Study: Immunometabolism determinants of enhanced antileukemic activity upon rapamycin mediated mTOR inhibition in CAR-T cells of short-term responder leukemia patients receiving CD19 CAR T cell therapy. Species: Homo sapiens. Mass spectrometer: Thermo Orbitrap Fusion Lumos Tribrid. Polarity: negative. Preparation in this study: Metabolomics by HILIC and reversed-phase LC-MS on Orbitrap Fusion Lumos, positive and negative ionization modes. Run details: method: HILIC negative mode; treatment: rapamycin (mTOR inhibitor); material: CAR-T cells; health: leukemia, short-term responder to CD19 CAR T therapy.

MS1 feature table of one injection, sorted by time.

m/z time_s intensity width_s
351.221 393 5.6e4 74
283.246 393 4.3e4 100
730.540 394 6.0e4 20
136.892 394 4.3e4 57
114.920 395 4.3e4 12
212.002 395 5.4e4 34
83.050 396 4.3e4 20
237.062 397 1.6e5 24
127.076 397 4.6e4 193
198.114 397 4.3e4 90
716.525 397 2.7e5 18
237.109 397 1.1e5 329
291.970 397 4.4e4 66
257.947 398 8.0e4 76
163.941 398 5.7e4 21
305.987 398 5.0e4 86
714.509 398 4.1e4 16
297.280 398 4.8e4 239
217.012 400 4.8e4 206
316.890 403 4.1e4 37
112.990 403 1.1e5 34
158.947 403 4.5e4 13
255.087 403 4.3e4 137
718.539 404 8.3e4 20
215.002 404 7.8e4 35
111.045 404 4.3e4 58
618.452 404 4.2e4 12
116.934 405 1.1e5 21
248.080 406 4.1e4 10
180.042 406 5.9e4 103
114.921 407 4.5e4 11
337.311 407 4.4e4 110
201.906 407 5.0e4 84
110.025 409 1.1e5 110
337.236 409 9.2e4 66
114.920 409 4.2e4 7
232.925 411 1.4e5 64
120.020 411 5.8e4 63
139.051 411 4.7e4 46
162.042 411 4.1e4 7
159.887 411 4.1e4 60
277.145 411 4.1e4 50
325.166 412 4.7e4 167
187.134 412 4.4e4 56
126.056 412 4.4e4 46
215.014 412 2.3e5 81
365.267 412 1.6e5 65
116.972 412 8.4e4 56
119.947 412 8.3e4 83
285.888 412 7.2e4 53
126.905 412 5.5e4 76
121.014 412 4.9e4 108
295.085 412 4.6e4 110
216.854 412 4.4e4 62
237.091 412 4.3e4 48
111.031 413 5.4e4 248
339.327 413 5.3e4 76
112.989 413 1.2e5 41
375.179 413 1.1e5 53
405.268 413 4.9e4 93
112.004 413 4.4e4 14
78.959 413 4.3e4 90
143.991 414 1.2e5 98
268.130 414 8.3e4 90
214.833 414 4.3e4 74
154.099 414 1.4e5 305
285.979 415 1.6e5 47
241.996 415 1.2e5 122
201.113 415 1.2e5 88
248.080 415 5.6e4 32
225.150 415 4.3e4 42
293.195 415 4.1e4 82
323.961 415 7.7e4 81
121.030 416 4.3e5 133
209.046 416 1.1e5 30
256.961 416 9.6e4 58
310.202 416 8.1e4 331
471.224 416 6.0e4 28
74.033 416 4.2e4 169
264.940 416 6.0e4 73
144.067 416 5.4e4 79
94.995 416 4.4e4 4
327.164 416 4.3e4 62
341.966 417 1.4e5 131
221.031 417 8.1e4 110
254.961 417 6.3e4 34
242.995 417 5.9e4 69
232.979 417 4.2e4 17
109.041 417 2.4e5 51
265.057 417 4.8e4 43
215.165 417 4.1e4 34
197.093 418 7.1e4 100
116.934 419 1.1e5 11
346.000 419 6.8e4 39
114.921 419 4.3e4 17
485.000 419 5.5e4 98
288.010 420 6.0e4 31
271.192 420 4.1e4 220
260.071 421 2.2e5 92
265.075 421 2.2e5 113
267.091 421 1.7e5 120
158.065 421 5.2e4 29
167.952 421 4.8e4 42
378.154 421 4.5e4 41
209.155 421 4.3e4 244
223.021 421 4.5e4 57
178.044 421 4.3e4 40
247.843 422 4.8e4 43
214.145 423 4.2e4 100
116.934 423 1.2e5 8
281.014 424 4.7e4 58
95.014 425 7.5e4 45
283.192 425 5.3e4 88
114.936 426 2.7e5 178
156.991 426 1.4e5 112
160.937 426 6.2e4 25
147.030 426 5.3e4 50
71.014 426 1.3e5 55
112.991 427 6.7e4 14
123.009 427 4.2e4 53
112.003 428 4.1e4 14
160.033 429 5.8e4 52
213.017 430 4.0e5 73
761.583 430 2.4e5 23
242.103 430 7.7e4 104
764.558 430 4.6e4 29
129.019 431 4.4e5 68
88.012 431 1.5e5 50
111.009 431 1.2e5 53
116.934 432 1.1e5 6
105.019 432 4.6e4 49
118.023 433 5.8e4 47
142.023 433 6.2e4 35
381.915 433 4.5e4 33
100.012 434 5.5e4 43
113.024 435 2.2e5 63
141.019 435 4.3e5 28
223.954 436 2.5e5 22
225.951 436 1.2e5 24
97.030 436 1.1e5 50
227.950 436 9.9e4 20
218.006 437 1.2e5 44
276.936 437 1.2e5 29
232.975 437 8.7e4 33
267.934 437 6.5e4 29
218.922 437 5.1e4 28
441.254 437 4.3e4 25
249.978 437 4.2e4 26
291.033 438 1.4e5 47
220.996 438 4.4e4 35
116.934 438 9.4e4 6
278.933 438 7.3e4 27
202.026 439 6.8e4 20
244.965 439 2.5e5 27
239.970 440 1.1e5 41
216.925 440 5.4e4 26
280.932 441 5.4e4 29
241.968 441 4.8e4 37
242.966 441 4.1e5 27
201.026 441 2.5e5 35
231.979 441 6.2e4 35
201.848 441 6.0e4 35
238.969 441 5.4e4 33
298.042 441 4.6e4 41
276.066 441 4.4e4 15
235.974 441 4.1e4 53
170.833 442 2.3e5 44
118.918 442 5.7e4 49
240.036 443 2.8e5 48
197.852 444 2.8e5 37
199.850 444 1.5e5 36
217.960 444 9.9e4 26
222.874 445 4.2e4 25
290.140 446 4.2e4 31
219.978 446 1.5e5 42
143.046 446 7.1e4 49
195.855 447 2.2e5 37
172.830 447 1.1e5 40
237.950 447 8.7e4 43
225.927 447 7.2e4 36
175.981 447 4.3e4 48
116.934 448 8.9e4 5
299.006 448 7.1e4 45
245.895 449 7.4e4 35
161.914 450 1.1e5 94
262.087 450 7.0e4 20
124.984 451 9.9e4 45
112.991 451 4.5e4 4
192.959 452 6.2e4 46
116.934 453 7.7e4 4
243.899 454 2.0e5 38
174.829 454 5.1e4 41
96.960 455 4.7e4 44
723.499 455 7.2e4 21
757.552 455 5.1e4 10
236.078 456 6.2e4 46
226.979 457 4.7e4 49
498.290 458 5.2e4 10
288.102 459 8.6e4 14
114.031 459 1.2e5 7
